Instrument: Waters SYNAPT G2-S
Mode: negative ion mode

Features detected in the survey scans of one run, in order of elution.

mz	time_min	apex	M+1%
359.202	7.47	6.8e2	-
478.255	7.47	5.5e2	-
469.273	7.47	5.5e2	-
461.269	7.47	3.2e2	-
154.946	7.47	2.6e2	-
267.157	7.53	4.0e2	-
337.200	7.53	3.8e2	-
225.068	7.53	3.7e2	-
242.941	7.53	3.2e2	-
525.260	7.53	3.1e2	-
496.252	7.53	3.0e2	-
351.180	7.53	2.6e2	-
381.223	7.60	9.6e2	-
383.204	7.60	4.6e2	-
257.174	7.66	6.9e2	-
473.268	7.66	6.5e2	-
176.894	7.66	2.7e2	-
316.944	7.72	6.3e2	-
196.904	7.72	3.0e2	-
213.148	7.80	1.1e3	-
323.185	7.86	3.3e2	-
385.217	7.94	7.1e2	-
653.379	7.94	6.7e2	-
266.585	7.94	5.2e2	-
328.179	7.94	3.9e2	-
195.905	7.99	3.9e2	-
148.918	7.99	2.7e2	-
395.240	7.99	2.6e2	-
375.234	8.07	2.4e2	-
485.271	8.13	8.0e2	-
411.232	8.13	7.8e2	-
266.587	8.13	5.0e2	-
600.217	8.13	4.6e2	-
520.900	8.13	4.1e2	-
232.827	8.13	1.3e2	-
295.133	8.27	1.0e3	-
187.941	8.27	2.6e2	-
166.910	8.27	2.0e2	-
192.928	8.32	5.8e2	-
311.219	8.32	3.2e2	-
150.915	8.40	5.2e2	-
174.863	8.40	4.1e2	-
231.931	8.40	3.4e2	-
194.923	8.40	3.4e2	-
452.911	8.40	2.5e2	-
489.271	8.40	2.3e2	-
102.949	8.46	6.1e2	-
327.187	8.46	5.4e2	-
260.913	8.54	3.1e2	-
287.607	8.54	2.2e2	-
473.275	8.60	7.1e2	-
269.210	8.60	4.0e2	-
474.278	8.60	4.0e2	-
221.153	8.65	4.2e2	-
295.136	8.65	2.9e2	-
307.191	8.73	4.8e2	-
297.241	8.79	1.1e3	-
328.900	8.79	6.0e2	-
343.245	8.79	4.1e2	-
264.855	8.79	1.5e2	-
311.165	8.87	1.1e3	25
283.134	8.87	4.3e2	-
377.265	8.87	3.5e2	-
365.226	8.87	2.3e2	-
309.170	9.00	5.1e2	-
464.872	9.06	2.2e2	-
212.002	9.12	3.2e2	-
309.148	9.20	8.2e2	-
146.923	9.20	4.1e2	-
479.112	9.20	2.9e2	-
342.192	9.20	2.8e2	-
118.933	9.26	3.0e2	-
407.181	9.34	1.1e3	21
146.938	9.34	6.1e2	-
260.915	9.34	3.5e2	-
830.663	9.34	3.4e2	-
398.881	9.34	2.7e2	-
421.219	9.34	2.6e2	-
832.664	9.34	2.5e2	-
750.780	9.34	2.5e2	-
780.707	9.34	2.2e2	-
258.914	9.40	8.0e2	-
396.885	9.40	6.4e2	-
714.747	9.40	4.6e2	-
176.895	9.40	4.0e2	-
682.795	9.40	4.0e2	-
330.896	9.40	3.5e2	-
412.859	9.40	2.7e2	-
840.670	9.40	2.6e2	-
664.728	9.40	2.1e2	-
180.899	9.40	2.1e2	-
371.238	9.40	1.6e2	-
206.897	9.47	1.3e3	-
341.193	9.47	1.2e3	-
377.268	9.47	8.4e2	-
177.903	9.47	6.5e2	-
478.840	9.47	6.4e2	-
104.954	9.47	4.8e2	-
546.826	9.47	4.2e2	-
246.037	9.47	4.0e2	-
530.857	9.47	3.7e2	-
462.872	9.47	3.2e2	-
250.838	9.47	3.2e2	-
240.909	9.47	2.9e2	-
768.761	9.47	2.9e2	-
353.197	9.47	2.1e2	-
107.050	9.47	1.9e2	-
774.693	9.47	1.8e2	-
102.957	9.53	1.2e3	-
190.928	9.53	1.1e3	-
256.844	9.53	1.0e3	-
394.885	9.53	8.3e2	-
326.900	9.53	7.8e2	-
374.809	9.53	5.8e2	-
199.850	9.53	5.4e2	-
614.812	9.53	3.7e2	-
842.689	9.53	3.2e2	-
578.859	9.53	3.1e2	-
748.692	9.53	2.9e2	-
748.776	9.53	2.8e2	-
752.717	9.53	2.7e2	-
239.066	9.53	2.5e2	-
430.798	9.53	2.2e2	-
114.990	9.53	2.2e2	-
783.729	9.53	2.1e2	-
386.858	9.53	1.9e2	-
806.728	9.53	1.8e2	-
114.934	9.59	9.4e2	-
118.927	9.59	7.4e2	-
494.814	9.59	5.6e2	-
294.828	9.59	4.3e2	-
766.751	9.59	3.4e2	-
172.957	9.59	2.9e2	-
605.864	9.59	2.3e2	-
392.872	9.59	2.2e2	-
290.856	9.67	8.6e2	-
630.785	9.67	5.5e2	-
307.155	9.67	4.8e2	-
442.798	9.67	4.5e2	-
656.871	9.67	4.2e2	-
834.742	9.67	3.9e2	-
187.097	9.67	3.8e2	-
223.840	9.67	3.7e2	-
826.700	9.67	3.2e2	-
596.830	9.67	3.1e2	-
469.895	9.67	3.0e2	-
820.701	9.67	2.9e2	-
460.862	9.67	2.9e2	-
222.870	9.67	2.8e2	-
188.009	9.67	2.8e2	-
724.859	9.67	2.4e2	-
333.923	9.67	2.4e2	-
552.766	9.67	2.3e2	-
588.887	9.73	8.4e2	-
358.842	9.73	7.5e2	-
782.728	9.73	6.9e2	-
562.799	9.73	6.7e2	-
730.718	9.73	6.5e2	25
798.703	9.73	5.6e2	-
526.845	9.73	5.5e2	-
510.785	9.73	5.0e2	-
332.841	9.73	4.6e2	-
184.915	9.73	3.9e2	-
528.845	9.73	3.7e2	-
526.753	9.73	3.7e2	-
746.695	9.73	3.7e2	-
662.731	9.73	3.2e2	-
710.730	9.73	3.1e2	-
606.860	9.73	2.7e2	-
798.788	9.73	2.5e2	-
720.688	9.73	2.4e2	-
390.780	9.73	1.9e2	-
410.855	9.81	9.9e2	-
578.774	9.81	5.9e2	-
698.773	9.81	5.0e2	-
170.943	9.81	4.8e2	-
307.820	9.81	3.4e2	-
646.845	9.81	3.1e2	-
622.832	9.81	3.1e2	-
318.949	9.81	3.0e2	-
730.798	9.81	2.8e2	-
840.688	9.81	2.7e2	-
704.714	9.81	2.6e2	-
300.808	9.81	2.4e2	-
516.814	9.81	2.3e2	-
284.838	9.81	2.2e2	-
642.748	9.81	2.0e2	-
646.757	9.87	5.3e2	-
814.681	9.87	3.6e2	-
594.748	9.87	3.4e2	-
236.840	9.87	3.4e2	-
484.784	9.87	2.4e2	-
496.813	9.87	2.3e2	-
360.971	9.87	2.3e2	-
400.825	9.87	1.9e2	-
222.839	9.95	1.2e3	-
348.884	9.95	8.4e2	-
272.882	9.95	6.3e2	-
714.739	9.95	5.2e2	-
312.833	9.95	4.0e2	-
538.875	9.95	3.7e2	-
762.665	9.95	3.4e2	-
385.934	9.95	3.3e2	-
322.794	9.95	3.2e2	-
374.816	9.95	3.1e2	-
453.919	9.95	2.5e2	-
560.789	9.95	2.3e2	-
826.714	9.95	2.3e2	-
181.976	9.95	2.2e2	-
756.724	9.95	2.1e2	-
678.699	9.95	1.5e2	-
306.820	10.00	1.1e3	-
426.827	10.00	7.3e2	-
442.887	10.00	6.3e2	-
698.767	10.00	5.4e2	-
562.794	10.00	5.1e2	-
280.896	10.00	5.0e2	-
804.720	10.00	4.8e2	38
730.707	10.00	4.6e2	-
626.775	10.00	4.4e2	-
236.958	10.00	3.7e2	-
332.840	10.00	3.4e2	-
798.696	10.00	3.3e2	-
129.929	10.00	2.9e2	-
836.669	10.00	2.3e2	-
454.920	10.00	1.8e2	-
101.934	10.06	1.2e3	-
212.909	10.06	9.8e2	-
100.925	10.06	3.7e2	-
198.864	10.06	3.0e2	-
238.813	10.06	2.7e2	-
820.684	10.06	2.2e2	-
825.787	10.06	1.7e2	-
225.954	10.14	2.0e2	-
784.731	10.20	3.1e2	-
732.795	10.20	2.3e2	-
654.774	10.20	2.2e2	-
510.873	10.28	3.5e2	-
348.814	10.28	2.8e2	-
267.953	10.28	1.9e2	-
128.928	10.34	1.1e3	-
295.157	10.34	7.4e2	-
800.696	10.34	3.6e2	-
526.755	10.34	3.4e2	-
250.144	10.34	2.6e2	-
294.178	10.34	2.4e2	-
644.748	10.34	2.2e2	-
762.661	10.34	1.6e2	-
365.136	10.42	7.7e2	34
542.819	10.42	4.8e2	-
364.856	10.42	3.6e2	-
814.670	10.42	3.3e2	-
835.747	10.42	2.1e2	-
183.012	10.47	5.7e2	-
432.844	10.47	5.0e2	-
201.858	10.47	5.0e2	-
788.759	10.47	3.0e2	-
673.845	10.47	2.7e2	-
179.054	10.47	2.6e2	-
812.666	10.47	2.3e2	-
780.707	10.47	1.8e2	-
668.756	10.53	4.1e2	-
328.807	10.53	3.4e2	-
824.711	10.53	1.7e2	-
614.808	10.53	1.5e2	-
816.765	10.61	3.3e2	-
724.857	10.61	2.9e2	-
684.729	10.61	2.4e2	-
696.751	10.61	2.2e2	-
434.184	10.61	2.0e2	-
265.937	10.61	1.5e2	-
500.829	10.67	6.3e2	-
149.994	10.67	2.4e2	-
783.736	10.67	1.7e2	-
146.926	10.67	1.6e2	-
165.979	10.75	3.2e2	-
600.758	10.75	2.5e2	-
486.867	10.75	2.3e2	-
474.834	10.80	5.6e2	-
558.791	10.80	3.5e2	-
102.933	10.88	3.7e2	-
401.907	10.88	2.9e2	-
621.841	10.88	2.7e2	-
408.845	10.88	1.7e2	-
237.943	10.94	4.6e2	-
690.818	10.94	4.2e2	-
296.869	10.94	3.7e2	-
356.157	10.94	3.3e2	-
239.065	10.94	2.8e2	-
668.737	10.94	1.8e2	-
448.819	11.00	3.3e2	-
768.690	11.00	2.7e2	-
101.942	11.00	2.5e2	-
748.776	11.00	2.4e2	-
185.006	11.00	1.8e2	-
728.711	11.00	1.8e2	-
794.681	11.00	1.6e2	-
838.672	11.00	1.5e2	-
788.750	11.08	1.0e3	-
806.724	11.08	4.8e2	-
774.788	11.08	4.5e2	-
279.161	11.08	3.7e2	-
197.991	11.08	1.9e2	-
673.846	11.08	1.6e2	-
746.782	11.13	4.5e2	-
825.796	11.13	2.4e2	-
141.923	11.21	4.4e2	-
831.734	11.21	2.7e2	-
822.684	11.21	2.3e2	-
722.773	11.27	2.9e2	-
757.808	11.27	2.7e2	-
341.192	11.27	2.5e2	-
812.715	11.27	1.4e2	-
584.788	11.35	6.4e2	-
780.721	11.35	4.2e2	-
705.803	11.35	2.9e2	-
832.723	11.35	2.4e2	-
826.724	11.35	2.0e2	-
144.044	11.35	1.6e2	-
299.154	11.41	3.0e2	-
662.810	11.41	3.0e2	-
818.761	11.41	2.2e2	-
265.936	11.41	2.2e2	-
721.766	11.41	1.7e2	-
224.997	11.46	2.4e2	-
710.731	11.54	3.2e2	-
686.733	11.54	2.3e2	-
197.962	11.54	1.7e2	-
147.067	11.54	1.7e2	-
752.712	11.60	4.6e2	-
309.171	11.60	3.3e2	-
798.783	11.60	3.0e2	-
377.267	11.60	1.7e2	-
422.819	11.60	1.1e2	-
628.779	11.68	3.5e2	-
340.999	11.68	2.5e2	-
569.824	11.68	2.3e2	-
173.081	11.68	1.8e2	-
381.227	11.74	8.8e2	30
842.761	11.74	3.9e2	-
662.818	11.74	3.8e2	-
233.153	11.74	2.4e2	-
448.813	11.74	2.0e2	-
847.716	11.74	1.7e2	-
121.029	11.81	3.6e2	-
722.764	11.81	3.5e2	-
172.957	11.81	2.4e2	-
250.142	11.81	2.4e2	-
185.006	11.81	1.7e2	-
526.846	11.87	6.8e2	-
128.035	11.87	3.0e2	-
698.760	11.87	1.5e2	-
292.983	11.93	4.5e2	-
460.857	11.93	4.1e2	-
773.779	11.93	3.7e2	-
782.714	11.93	1.9e2	-
501.840	11.93	1.8e2	-
638.804	12.01	5.4e2	-
168.988	12.01	2.2e2	-
836.746	12.01	2.0e2	-
172.940	12.01	1.8e2	-
680.835	12.01	1.6e2	-
516.811	12.07	5.9e2	-
848.715	12.07	3.6e2	-
654.775	12.07	3.3e2	-
705.795	12.07	2.3e2	-
726.711	12.07	2.2e2	-
740.739	12.07	2.0e2	-
349.895	12.07	1.7e2	-
308.956	12.07	1.4e2	-
177.903	12.07	1.2e2	-
491.351	12.15	3.9e2	-
256.900	12.15	3.3e2	-
114.990	12.15	2.7e2	-
444.881	12.15	1.9e2	-
689.821	12.15	1.9e2	-
800.702	12.15	1.6e2	-
236.959	12.20	2.7e2	-
798.778	12.20	2.0e2	-
326.184	12.20	1.5e2	-
389.155	12.28	5.0e2	-
334.914	12.28	2.3e2	-
405.132	12.28	1.9e2	-
271.064	12.28	1.6e2	-
521.907	12.28	1.3e2	-
157.011	12.34	5.8e2	-
333.920	12.34	4.8e2	-
668.748	12.34	3.8e2	-
137.891	12.34	2.8e2	-
560.794	12.34	2.8e2	-
831.735	12.34	2.4e2	-
791.756	12.34	1.3e2	-
806.717	12.40	3.1e2	-
360.969	12.40	2.4e2	-
710.737	12.48	5.6e2	-
135.895	12.48	4.8e2	-
323.165	12.48	4.1e2	-
578.857	12.48	3.6e2	-
600.762	12.48	3.3e2	-
338.863	12.48	3.1e2	-
